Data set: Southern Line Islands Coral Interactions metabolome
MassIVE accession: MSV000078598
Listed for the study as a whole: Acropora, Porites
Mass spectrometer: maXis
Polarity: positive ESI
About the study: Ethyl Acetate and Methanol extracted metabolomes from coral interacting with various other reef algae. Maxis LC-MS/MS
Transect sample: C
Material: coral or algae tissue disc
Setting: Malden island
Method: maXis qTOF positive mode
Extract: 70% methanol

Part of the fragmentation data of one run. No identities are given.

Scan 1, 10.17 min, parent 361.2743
359.198; 49 / 358.361; 25 / 345.184; 24 / 322.131; 25 / 295.113; 28 / 291.116; 28 / 236.104; 26 / 227.946; 26 / 226.946; 53 / 223.089; 31 / 209.111; 27 / 175.108; 27 / 172.116; 28 / 158.965; 100 / 151.075; 27 / 136.123; 25 / 123.078; 30 / 95.084; 26

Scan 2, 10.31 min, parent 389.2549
389.249; 100 / 387.239; 21 / 387.179; 13 / 349.851; 8 / 343.098; 7 / 336.775; 9 / 329.163; 8 / 319.177; 8 / 313.329; 7 / 287.140; 8 / 275.122; 8 / 251.115; 8 / 243.149; 7 / 219.108; 8 / 193.082; 7 / 184.888; 9 / 159.162; 7 / 132.985; 8

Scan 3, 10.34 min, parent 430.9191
429.372; 18 / 429.322; 24 / 429.287; 28 / 429.254; 32 / 429.199; 26 / 373.240; 15 / 345.278; 16 / 333.200; 16 / 277.128; 14 / 264.153; 14 / 240.264; 13 / 226.953; 100 / 193.086; 13 / 159.965; 15 / 158.964; 86 / 139.075; 13 / 125.023; 16 / 103.073; 13

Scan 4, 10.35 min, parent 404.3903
387.265; 71 / 348.188; 100 / 347.185; 99 / 347.157; 65 / 340.175; 59 / 331.213; 74 / 329.154; 57 / 299.190; 59 / 281.165; 64 / 265.108; 69 / 249.184; 64 / 222.128; 64 / 207.091; 61 / 156.087; 59 / 151.146; 65 / 121.106; 81 / 97.079; 69 / 97.026; 62

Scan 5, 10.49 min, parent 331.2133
331.210; 100 / 325.322; 12 / 315.111; 16 / 313.266; 15 / 298.277; 11 / 275.156; 13 / 273.166; 13 / 271.130; 13 / 240.266; 14 / 233.110; 9 / 231.124; 10 / 199.783; 10 / 198.121; 11 / 175.151; 10 / 175.030; 9 / 137.058; 8 / 117.028; 9 / 96.937; 11

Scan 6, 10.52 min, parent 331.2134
329.206; 77 / 328.972; 44 / 304.142; 70 / 289.183; 62 / 280.840; 56 / 275.119; 81 / 265.139; 47 / 260.105; 100 / 256.130; 56 / 240.281; 94 / 233.089; 75 / 216.076; 58 / 195.082; 50 / 193.088; 62 / 179.064; 66 / 137.093; 55 / 136.181; 78 / 119.088; 69

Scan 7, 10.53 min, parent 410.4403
408.418; 62 / 408.384; 42 / 371.191; 44 / 351.172; 61 / 345.236; 41 / 344.216; 45 / 339.286; 45 / 291.187; 48 / 289.275; 41 / 279.175; 41 / 266.113; 46 / 251.179; 42 / 223.098; 41 / 215.149; 43 / 181.087; 45 / 159.155; 41 / 158.154; 100 / 121.062; 42

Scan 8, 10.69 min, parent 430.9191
429.270; 31 / 428.255; 15 / 415.434; 16 / 375.223; 16 / 373.271; 18 / 350.416; 17 / 345.700; 16 / 304.293; 14 / 277.171; 21 / 245.154; 15 / 230.209; 17 / 186.996; 16 / 185.063; 18 / 165.162; 16 / 162.026; 18 / 158.965; 100 / 145.907; 16 / 123.121; 16

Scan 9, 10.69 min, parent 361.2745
359.237; 48 / 359.220; 59 / 359.213; 54 / 359.184; 35 / 319.149; 57 / 317.261; 33 / 308.306; 40 / 305.242; 40 / 262.119; 36 / 207.139; 36 / 191.040; 41 / 190.977; 37 / 186.128; 39 / 185.122; 34 / 177.048; 45 / 164.082; 51 / 158.965; 100 / 107.086; 33

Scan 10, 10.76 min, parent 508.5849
508.580; 100 / 506.565; 18 / 506.335; 16 / 506.240; 6 / 505.332; 37 / 492.553; 11 / 282.313; 7 / 270.314; 10 / 264.172; 6 / 258.279; 11 / 256.263; 11 / 254.282; 11 / 242.288; 8 / 215.132; 6 / 158.964; 10 / 147.007; 6 / 123.039; 10 / 109.103; 9

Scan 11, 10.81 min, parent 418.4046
401.301; 55 / 375.146; 56 / 361.240; 53 / 360.225; 49 / 359.202; 53 / 352.216; 52 / 349.194; 53 / 343.257; 83 / 331.213; 66 / 329.201; 100 / 303.137; 53 / 293.142; 69 / 249.183; 76 / 235.127; 72 / 227.907; 57 / 166.091; 49 / 153.058; 53 / 152.114; 53

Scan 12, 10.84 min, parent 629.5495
627.611; 34 / 627.537; 100 / 627.361; 43 / 587.352; 40 / 573.521; 31 / 539.521; 47 / 531.353; 38 / 417.371; 48 / 403.385; 38 / 377.255; 32 / 371.317; 34 / 359.267; 32 / 317.207; 30 / 306.188; 36 / 282.137; 30 / 243.138; 33 / 218.126; 30 / 123.042; 36

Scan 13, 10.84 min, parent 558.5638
558.556; 100 / 556.578; 21 / 556.462; 21 / 556.419; 18 / 555.857; 30 / 555.475; 24 / 541.503; 26 / 499.451; 24 / 497.447; 18 / 471.402; 21 / 444.273; 15 / 409.261; 16 / 355.042; 15 / 272.065; 15 / 251.119; 17 / 132.990; 15 / 123.042; 24 / 119.084; 16

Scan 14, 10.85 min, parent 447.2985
447.294; 100 / 445.360; 23 / 445.328; 25 / 445.271; 15 / 445.236; 18 / 429.300; 9 / 417.102; 6 / 399.232; 7 / 373.214; 7 / 333.246; 10 / 319.223; 7 / 313.192; 6 / 303.175; 7 / 259.139; 6 / 193.082; 6 / 165.056; 7 / 163.149; 7 / 123.039; 7

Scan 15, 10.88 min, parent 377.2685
375.332; 44 / 375.282; 77 / 375.244; 100 / 375.138; 38 / 374.383; 38 / 359.250; 47 / 334.187; 52 / 319.226; 44 / 317.220; 36 / 291.150; 43 / 271.126; 38 / 262.105; 40 / 207.153; 39 / 193.166; 36 / 192.072; 40 / 179.071; 42 / 149.092; 36 / 58.922; 39

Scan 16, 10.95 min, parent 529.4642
527.529; 31 / 527.449; 47 / 527.431; 100 / 527.407; 48 / 527.325; 57 / 513.399; 37 / 496.817; 31 / 495.310; 31 / 463.386; 34 / 443.342; 35 / 387.256; 32 / 265.141; 31 / 226.952; 43 / 205.167; 33 / 193.084; 34 / 182.085; 36 / 163.073; 34 / 153.097; 42

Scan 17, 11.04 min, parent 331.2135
331.209; 100 / 329.198; 14 / 322.678; 8 / 315.196; 7 / 301.162; 9 / 274.157; 9 / 273.136; 9 / 263.125; 8 / 235.099; 5 / 216.076; 6 / 208.062; 6 / 179.151; 9 / 177.121; 9 / 175.098; 10 / 173.050; 9 / 157.020; 5 / 137.135; 8 / 109.101; 10

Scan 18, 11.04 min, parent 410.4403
374.218; 39 / 373.326; 48 / 349.199; 41 / 346.992; 37 / 337.167; 37 / 321.207; 42 / 284.287; 39 / 267.117; 43 / 237.149; 36 / 221.118; 39 / 196.065; 42 / 193.191; 39 / 186.182; 37 / 179.114; 41 / 159.158; 56 / 158.153; 100 / 123.082; 44 / 121.102; 39

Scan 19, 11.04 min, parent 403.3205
403.315; 74 / 401.308; 76 / 401.258; 61 / 387.225; 50 / 347.151; 48 / 345.200; 100 / 322.096; 49 / 315.186; 78 / 314.169; 49 / 255.163; 44 / 237.114; 66 / 179.103; 46 / 164.075; 51 / 161.135; 45 / 140.081; 55 / 133.082; 44 / 123.041; 49 / 114.901; 51

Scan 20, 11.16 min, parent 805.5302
805.523; 86 / 803.721; 42 / 802.589; 38 / 599.547; 26 / 509.590; 31 / 508.582; 34 / 495.571; 38 / 494.570; 44 / 473.789; 25 / 470.444; 26 / 467.326; 26 / 435.214; 25 / 430.918; 54 / 375.179; 25 / 290.225; 25 / 226.951; 100 / 215.156; 25 / 155.065; 25

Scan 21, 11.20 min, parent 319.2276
317.189; 44 / 317.164; 100 / 301.171; 52 / 297.085; 41 / 274.143; 45 / 262.224; 40 / 261.133; 37 / 257.112; 45 / 245.140; 34 / 233.149; 40 / 219.197; 43 / 203.105; 45 / 191.058; 55 / 179.065; 47 / 170.093; 53 / 163.081; 51 / 153.067; 59 / 103.014; 44

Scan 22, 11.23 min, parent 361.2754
361.274; 55 / 359.200; 100 / 343.286; 29 / 315.164; 30 / 313.851; 41 / 313.206; 30 / 303.182; 33 / 282.882; 34 / 279.099; 33 / 271.149; 31 / 190.973; 30 / 158.963; 96 / 145.028; 43 / 123.081; 32 / 120.087; 32 / 113.061; 34 / 109.109; 39 / 90.978; 54

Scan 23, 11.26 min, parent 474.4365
472.328; 61 / 471.424; 63 / 440.735; 75 / 415.281; 60 / 403.310; 68 / 384.998; 70 / 361.164; 67 / 296.150; 57 / 268.306; 62 / 263.121; 100 / 263.089; 99 / 260.092; 62 / 247.092; 62 / 213.102; 58 / 193.089; 99 / 181.085; 60 / 165.100; 61 / 121.097; 62

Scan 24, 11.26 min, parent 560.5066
560.504; 100 / 558.554; 56 / 558.495; 60 / 558.407; 24 / 557.489; 53 / 557.415; 25 / 557.275; 23 / 501.416; 27 / 497.434; 28 / 475.404; 23 / 393.235; 21 / 388.282; 24 / 359.138; 21 / 351.171; 24 / 346.206; 30 / 292.159; 24 / 247.042; 25 / 226.988; 20

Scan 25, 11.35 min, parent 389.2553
389.250; 100 / 387.237; 6 / 350.203; 5 / 341.200; 6 / 293.073; 5 / 252.845; 5 / 237.112; 7 / 221.117; 5 / 210.089; 5 / 195.091; 5 / 193.098; 5 / 184.979; 8 / 180.077; 6 / 178.994; 6 / 163.036; 5 / 144.076; 5 / 125.021; 8 / 121.101; 5

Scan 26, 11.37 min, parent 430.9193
429.328; 62 / 429.282; 72 / 429.250; 53 / 429.184; 44 / 415.694; 39 / 415.290; 39 / 361.231; 45 / 331.164; 37 / 263.174; 36 / 262.158; 35 / 251.121; 40 / 226.948; 100 / 158.964; 62 / 143.043; 34 / 137.059; 74 / 133.105; 35 / 124.896; 34 / 90.980; 44

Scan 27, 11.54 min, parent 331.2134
329.186; 80 / 288.207; 59 / 275.084; 24 / 240.279; 90 / 191.037; 39 / 177.145; 71 / 177.108; 94 / 151.112; 73 / 147.010; 100 / 111.043; 84 / 109.103; 57 / 91.057; 92

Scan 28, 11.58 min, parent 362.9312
361.270; 100 / 361.221; 48 / 361.163; 22 / 360.224; 15 / 343.232; 16 / 322.218; 15 / 310.922; 17 / 304.234; 17 / 303.158; 16 / 271.150; 17 / 205.122; 13 / 177.013; 14 / 165.088; 16 / 159.970; 15 / 158.965; 61 / 144.983; 18 / 140.062; 14 / 123.041; 13

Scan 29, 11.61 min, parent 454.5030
454.499; 100 / 452.484; 8 / 437.483; 9 / 436.489; 16 / 413.291; 6 / 411.323; 6 / 315.201; 6 / 261.145; 6 / 258.275; 9 / 255.285; 9 / 254.282; 17 / 235.124; 6 / 230.252; 10 / 227.259; 9 / 226.254; 10 / 213.248; 7 / 208.103; 7 / 119.082; 6

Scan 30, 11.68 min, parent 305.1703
303.173; 64 / 303.142; 61 / 287.130; 54 / 264.172; 63 / 264.143; 61 / 261.140; 53 / 260.131; 100 / 247.133; 68 / 212.902; 49 / 212.228; 61 / 205.184; 46 / 201.144; 56 / 179.106; 81 / 155.138; 44 / 149.182; 68 / 141.072; 90 / 125.098; 68 / 105.071; 69

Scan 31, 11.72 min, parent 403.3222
403.319; 100 / 401.301; 44 / 401.282; 44 / 401.224; 44 / 345.216; 32 / 331.206; 60 / 317.205; 39 / 317.194; 29 / 317.186; 34 / 313.197; 30 / 300.131; 31 / 269.041; 28 / 247.168; 35 / 247.135; 40 / 231.122; 36 / 207.108; 31 / 179.069; 29 / 123.044; 33

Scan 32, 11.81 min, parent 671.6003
669.679; 53 / 669.568; 91 / 669.399; 43 / 668.616; 69 / 667.626; 39 / 606.402; 42 / 601.489; 50 / 466.214; 40 / 435.919; 39 / 392.281; 40 / 336.933; 61 / 283.264; 53 / 226.951; 100 / 222.115; 41 / 221.043; 39 / 209.054; 44 / 175.153; 41 / 158.966; 69

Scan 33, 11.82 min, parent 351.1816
349.305; 39 / 349.212; 90 / 349.179; 100 / 348.945; 39 / 336.225; 39 / 332.190; 48 / 307.024; 38 / 293.138; 38 / 291.161; 76 / 270.282; 38 / 251.119; 41 / 232.109; 41 / 221.078; 40 / 207.103; 41 / 193.083; 42 / 165.093; 38 / 153.102; 54 / 98.944; 45

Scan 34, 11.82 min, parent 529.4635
529.458; 100 / 527.826; 12 / 527.445; 50 / 527.414; 20 / 527.368; 15 / 527.329; 26 / 526.606; 15 / 473.397; 13 / 470.361; 12 / 461.355; 12 / 443.251; 12 / 426.306; 12 / 403.124; 12 / 345.218; 12 / 284.280; 12 / 263.128; 12 / 158.964; 19 / 123.041; 12

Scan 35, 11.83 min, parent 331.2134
331.210; 100 / 329.193; 11 / 273.168; 10 / 269.259; 10 / 219.097; 10 / 199.000; 10 / 195.152; 10 / 193.088; 15 / 172.990; 13 / 153.191; 11 / 148.120; 10 / 144.995; 11 / 141.093; 10 / 134.118; 11 / 125.032; 10 / 123.083; 14 / 119.084; 10 / 93.073; 10

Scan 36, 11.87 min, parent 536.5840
536.578; 100 / 534.595; 23 / 534.557; 39 / 534.321; 35 / 533.422; 34 / 533.352; 32 / 493.559; 28 / 406.127; 21 / 319.187; 30 / 307.149; 26 / 284.300; 31 / 282.312; 40 / 272.337; 24 / 256.263; 66 / 254.283; 37 / 215.109; 20 / 171.113; 20 / 123.040; 31

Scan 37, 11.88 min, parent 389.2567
387.234; 100 / 332.145; 24 / 321.131; 23 / 320.162; 23 / 300.171; 23 / 293.126; 29 / 283.257; 23 / 279.984; 22 / 276.184; 24 / 257.144; 24 / 253.100; 24 / 251.125; 23 / 235.132; 23 / 228.168; 22 / 190.162; 30 / 188.978; 23 / 187.101; 27 / 179.081; 23

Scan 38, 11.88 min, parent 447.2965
447.290; 100 / 445.362; 18 / 445.331; 12 / 445.277; 16 / 445.245; 10 / 399.234; 9 / 391.232; 9 / 385.278; 7 / 375.225; 7 / 335.179; 7 / 333.261; 7 / 321.863; 6 / 289.207; 8 / 203.102; 10 / 178.985; 10 / 177.089; 8 / 164.081; 6 / 123.044; 6

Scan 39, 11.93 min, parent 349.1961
347.261; 58 / 347.202; 100 / 304.192; 51 / 291.167; 55 / 283.114; 80 / 279.136; 56 / 251.122; 51 / 248.101; 55 / 235.133; 51 / 221.081; 61 / 193.078; 53 / 177.132; 55 / 167.068; 57 / 138.097; 59 / 125.018; 57 / 123.083; 80 / 121.966; 63 / 117.847; 69

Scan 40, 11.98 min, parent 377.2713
375.234; 100 / 375.200; 21 / 370.244; 18 / 361.204; 17 / 336.235; 22 / 321.200; 18 / 319.192; 36 / 317.149; 17 / 315.182; 20 / 307.142; 17 / 291.156; 22 / 253.145; 17 / 249.202; 17 / 193.079; 32 / 175.034; 30 / 155.074; 17 / 135.120; 18 / 123.038; 19

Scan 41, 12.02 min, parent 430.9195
429.308; 39 / 429.251; 32 / 386.258; 26 / 385.230; 27 / 373.233; 69 / 361.254; 24 / 343.158; 26 / 319.180; 24 / 296.175; 27 / 277.178; 39 / 249.108; 24 / 235.133; 24 / 226.948; 39 / 204.123; 24 / 195.080; 25 / 193.084; 24 / 159.037; 26 / 158.965; 100

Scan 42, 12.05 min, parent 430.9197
429.340; 26 / 429.323; 15 / 429.292; 15 / 429.246; 26 / 390.319; 8 / 373.281; 8 / 371.213; 11 / 321.320; 8 / 303.199; 8 / 294.942; 9 / 269.124; 8 / 251.138; 8 / 238.010; 11 / 227.955; 11 / 226.982; 8 / 226.951; 83 / 209.120; 8 / 158.964; 100

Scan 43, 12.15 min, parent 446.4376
444.322; 47 / 443.354; 100 / 404.189; 50 / 399.239; 50 / 389.293; 58 / 388.291; 56 / 388.220; 63 / 377.276; 45 / 377.232; 72 / 331.266; 44 / 303.214; 49 / 302.172; 53 / 259.025; 50 / 235.126; 51 / 219.139; 54 / 140.046; 53 / 133.057; 45 / 123.041; 83

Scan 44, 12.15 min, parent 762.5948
762.588; 44 / 760.649; 23 / 759.577; 30 / 759.538; 33 / 523.609; 54 / 522.596; 100 / 522.502; 19 / 497.551; 22 / 494.368; 19 / 463.319; 21 / 424.452; 21 / 391.319; 21 / 362.926; 23 / 352.897; 36 / 316.991; 19 / 294.939; 29 / 226.954; 43 / 110.035; 19

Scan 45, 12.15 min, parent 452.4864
452.482; 100 / 450.865; 3 / 449.274; 6 / 436.470; 6 / 406.658; 4 / 405.226; 4 / 387.183; 4 / 377.221; 4 / 283.117; 3 / 277.055; 3 / 264.088; 3 / 263.158; 6 / 261.028; 5 / 256.266; 10 / 254.285; 4 / 229.072; 4 / 228.235; 5 / 123.042; 7

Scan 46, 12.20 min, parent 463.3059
463.301; 100 / 461.352; 30 / 461.274; 16 / 461.238; 13 / 460.386; 9 / 406.272; 8 / 405.289; 12 / 404.149; 8 / 403.273; 11 / 393.223; 16 / 375.260; 13 / 349.272; 8 / 345.194; 11 / 335.190; 9 / 277.188; 10 / 261.153; 8 / 191.031; 8 / 125.119; 9

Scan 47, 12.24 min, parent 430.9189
429.295; 34 / 429.252; 34 / 428.273; 22 / 373.228; 21 / 371.242; 36 / 363.212; 36 / 362.351; 22 / 345.267; 25 / 293.144; 31 / 279.116; 22 / 226.947; 32 / 193.127; 21 / 191.067; 21 / 158.963; 100 / 123.041; 21 / 108.089; 22 / 80.041; 23 / 64.935; 22

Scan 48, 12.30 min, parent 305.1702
303.166; 55 / 303.157; 100 / 261.171; 50 / 258.119; 41 / 247.136; 94 / 247.089; 44 / 236.098; 48 / 207.065; 19 / 193.078; 75 / 190.982; 59 / 189.883; 39 / 189.042; 73 / 173.079; 72 / 137.103; 78 / 125.090; 63 / 120.081; 69 / 110.058; 75

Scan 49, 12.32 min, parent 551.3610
551.354; 87 / 549.621; 22 / 549.575; 26 / 549.355; 35 / 548.342; 39 / 534.565; 23 / 493.576; 22 / 492.547; 31 / 464.523; 30 / 283.325; 22 / 282.316; 100 / 275.124; 28 / 268.294; 24 / 265.079; 22 / 254.282; 38 / 243.253; 21 / 235.127; 27 / 158.962; 25

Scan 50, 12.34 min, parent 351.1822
349.190; 100 / 293.138; 44 / 291.163; 47 / 289.130; 40 / 237.130; 53 / 234.157; 40 / 217.081; 40 / 217.043; 39 / 179.106; 44 / 165.087; 45 / 164.076; 45 / 163.114; 41 / 163.076; 42 / 151.143; 43 / 123.039; 42 / 121.064; 38 / 109.107; 43 / 95.087; 41

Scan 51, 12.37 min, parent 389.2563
389.251; 100 / 387.236; 10 / 373.233; 6 / 368.817; 5 / 365.157; 4 / 345.244; 7 / 345.185; 4 / 345.159; 5 / 331.215; 7 / 319.176; 5 / 277.176; 6 / 277.141; 4 / 263.128; 4 / 261.113; 5 / 235.090; 6 / 183.112; 4 / 178.986; 7 / 157.080; 4

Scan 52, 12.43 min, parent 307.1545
305.170; 100 / 294.054; 38 / 280.170; 43 / 267.130; 42 / 265.133; 52 / 248.128; 42 / 241.839; 43 / 222.988; 41 / 219.097; 41 / 217.115; 38 / 196.095; 31 / 179.127; 44 / 161.094; 39 / 146.099; 48 / 133.025; 36 / 123.076; 54 / 101.061; 55 / 98.067; 50

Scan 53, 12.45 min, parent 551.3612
549.555; 40 / 549.365; 39 / 549.330; 77 / 548.626; 37 / 492.549; 41 / 481.242; 44 / 464.517; 59 / 434.341; 55 / 293.168; 48 / 284.296; 44 / 282.312; 100 / 266.282; 49 / 265.140; 48 / 256.260; 42 / 254.283; 86 / 226.950; 35 / 226.256; 62 / 122.098; 36

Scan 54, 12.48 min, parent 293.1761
249.178; 90 / 235.130; 77 / 231.098; 90 / 221.111; 58 / 205.048; 48 / 199.076; 94 / 192.114; 100 / 187.878; 79 / 181.085; 58 / 160.139; 79 / 158.960; 87 / 153.857; 67 / 148.967; 62 / 135.078; 83 / 123.035; 60 / 114.124; 79 / 107.086; 50 / 90.977; 77

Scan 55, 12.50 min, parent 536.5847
536.583; 54 / 534.585; 18 / 534.567; 26 / 534.343; 21 / 533.559; 18 / 533.404; 28 / 496.275; 22 / 495.266; 22 / 492.556; 19 / 386.234; 17 / 349.269; 19 / 285.295; 56 / 284.293; 100 / 282.319; 33 / 267.284; 22 / 256.264; 52 / 254.279; 40 / 151.148; 19

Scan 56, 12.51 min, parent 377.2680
377.265; 86 / 375.244; 100 / 362.208; 45 / 335.215; 38 / 333.276; 40 / 319.185; 70 / 315.164; 38 / 289.096; 38 / 285.123; 39 / 273.146; 38 / 271.134; 41 / 262.125; 51 / 249.110; 45 / 207.096; 39 / 203.110; 51 / 195.099; 39 / 150.074; 39 / 71.030; 37

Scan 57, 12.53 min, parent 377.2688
377.263; 78 / 375.241; 100 / 375.170; 56 / 320.197; 58 / 319.144; 57 / 317.217; 37 / 316.192; 36 / 307.153; 44 / 290.152; 38 / 248.166; 33 / 239.141; 33 / 237.150; 36 / 191.066; 37 / 181.099; 41 / 175.042; 38 / 155.061; 38 / 123.084; 36 / 122.071; 34

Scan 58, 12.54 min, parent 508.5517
508.545; 100 / 506.410; 4 / 506.338; 16 / 505.333; 16 / 492.552; 4 / 491.331; 3 / 464.505; 4 / 449.250; 4 / 375.255; 4 / 371.162; 4 / 306.145; 4 / 284.288; 6 / 256.262; 4 / 254.282; 4 / 237.111; 3 / 181.085; 4 / 137.135; 3 / 107.967; 3

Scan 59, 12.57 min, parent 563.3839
563.377; 49 / 561.405; 17 / 561.364; 30 / 560.433; 11 / 541.390; 8 / 499.486; 9 / 427.305; 9 / 363.179; 9 / 294.941; 9 / 284.292; 19 / 263.126; 11 / 227.959; 8 / 226.952; 100 / 224.099; 9 / 216.045; 8 / 191.877; 8 / 163.008; 8 / 158.964; 22

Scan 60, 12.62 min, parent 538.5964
538.591; 100 / 536.620; 42 / 536.582; 37 / 536.321; 15 / 531.675; 12 / 495.258; 15 / 492.557; 18 / 295.155; 13 / 286.311; 12 / 285.300; 33 / 284.294; 58 / 282.313; 20 / 270.314; 22 / 257.265; 27 / 256.264; 83 / 254.284; 20 / 238.247; 18 / 217.192; 14

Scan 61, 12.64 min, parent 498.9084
497.329; 29 / 496.839; 29 / 496.797; 15 / 496.546; 76 / 496.340; 36 / 496.288; 17 / 495.569; 25 / 435.296; 16 / 433.360; 14 / 273.165; 15 / 255.173; 15 / 254.286; 26 / 249.181; 14 / 231.095; 14 / 226.952; 100 / 193.085; 22 / 159.113; 16 / 158.964; 78

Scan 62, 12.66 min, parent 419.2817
417.360; 73 / 417.293; 65 / 417.248; 100 / 372.184; 49 / 371.243; 53 / 364.042; 51 / 359.186; 55 / 319.230; 53 / 269.150; 48 / 267.175; 49 / 265.960; 56 / 251.120; 54 / 249.120; 49 / 235.093; 49 / 217.145; 50 / 173.120; 55 / 158.963; 96 / 155.071; 53

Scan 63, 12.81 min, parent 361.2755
359.213; 31 / 359.111; 28 / 327.144; 29 / 319.148; 28 / 316.207; 32 / 313.209; 32 / 305.206; 67 / 289.146; 27 / 273.149; 36 / 266.151; 26 / 249.114; 29 / 224.101; 27 / 207.142; 31 / 207.070; 35 / 180.983; 33 / 158.963; 100 / 128.063; 34 / 125.098; 44

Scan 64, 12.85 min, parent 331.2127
331.211; 100 / 329.193; 11 / 327.906; 5 / 292.964; 8 / 289.172; 5 / 273.147; 8 / 261.138; 6 / 241.274; 7 / 240.264; 6 / 203.237; 5 / 196.113; 6 / 195.117; 7 / 193.095; 6 / 177.125; 10 / 172.852; 8 / 138.103; 5 / 121.063; 6 / 109.099; 6

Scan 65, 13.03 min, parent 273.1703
271.204; 95 / 261.142; 100 / 254.184; 86 / 198.132; 88 / 113.063; 26

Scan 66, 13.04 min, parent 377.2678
375.242; 100 / 375.186; 42 / 357.152; 23 / 351.237; 23 / 302.170; 25 / 277.140; 54 / 269.111; 23 / 263.156; 24 / 249.106; 27 / 237.118; 27 / 235.135; 39 / 224.091; 23 / 220.941; 25 / 185.118; 23 / 175.954; 27 / 171.081; 23 / 137.095; 24 / 125.098; 23

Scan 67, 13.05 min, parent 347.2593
347.257; 100 / 345.231; 49 / 345.164; 46 / 291.152; 49 / 288.163; 45 / 277.176; 49 / 273.168; 49 / 267.233; 49 / 263.153; 47 / 245.127; 48 / 237.141; 54 / 235.129; 85 / 233.113; 45 / 213.011; 44 / 175.076; 61 / 173.054; 44 / 123.038; 53 / 109.098; 54

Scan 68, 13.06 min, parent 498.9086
497.365; 10 / 497.237; 9 / 496.552; 17 / 496.327; 16 / 496.231; 8 / 495.561; 20 / 469.304; 8 / 441.408; 8 / 419.262; 8 / 279.122; 7 / 271.323; 7 / 254.284; 9 / 235.126; 7 / 226.949; 37 / 223.085; 7 / 182.206; 9 / 179.063; 8 / 158.963; 100

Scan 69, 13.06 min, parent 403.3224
401.302; 100 / 401.248; 89 / 358.285; 68 / 345.265; 66 / 341.191; 61 / 333.165; 92 / 333.100; 62 / 331.198; 69 / 315.139; 62 / 313.191; 69 / 276.200; 61 / 249.098; 63 / 204.150; 69 / 203.071; 59 / 171.060; 65 / 164.109; 74 / 161.054; 68 / 125.112; 59

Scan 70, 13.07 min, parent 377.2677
377.264; 32 / 375.242; 100 / 375.213; 59 / 361.192; 29 / 321.203; 27 / 319.177; 63 / 317.211; 28 / 300.281; 28 / 287.164; 33 / 273.149; 28 / 257.150; 28 / 251.163; 27 / 249.107; 31 / 181.087; 27 / 175.039; 38 / 126.973; 32 / 122.096; 32 / 107.085; 33

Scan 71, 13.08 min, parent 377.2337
375.249; 100 / 357.197; 35 / 335.175; 35 / 321.207; 30 / 317.225; 28 / 291.161; 55 / 271.130; 38 / 249.108; 35 / 219.162; 39 / 215.062; 32 / 191.141; 39 / 191.059; 32 / 184.111; 38 / 163.074; 35 / 161.143; 31 / 155.106; 28 / 149.054; 28 / 127.041; 34

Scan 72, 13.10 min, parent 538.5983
536.608; 100 / 536.349; 11 / 535.444; 13 / 535.338; 17 / 522.548; 12 / 520.577; 16 / 438.460; 11 / 415.243; 11 / 363.139; 10 / 335.144; 10 / 286.312; 10 / 283.316; 14 / 282.318; 30 / 256.261; 21 / 242.922; 10 / 226.946; 11 / 197.114; 10 / 177.163; 11

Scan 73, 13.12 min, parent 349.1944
347.280; 44 / 347.207; 100 / 330.225; 35 / 299.908; 41 / 293.133; 37 / 292.149; 35 / 291.156; 38 / 273.139; 32 / 259.880; 41 / 246.219; 36 / 243.119; 34 / 235.135; 42 / 231.169; 39 / 207.133; 36 / 194.121; 39 / 177.089; 38 / 160.045; 42 / 121.101; 36

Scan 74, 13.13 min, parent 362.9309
361.266; 35 / 361.219; 47 / 361.144; 9 / 360.257; 9 / 277.175; 11 / 251.121; 11 / 249.100; 11 / 237.110; 10 / 226.948; 46 / 221.086; 11 / 191.077; 9 / 179.062; 11 / 176.112; 10 / 165.818; 9 / 159.966; 16 / 158.963; 100 / 126.932; 9 / 62.076; 9
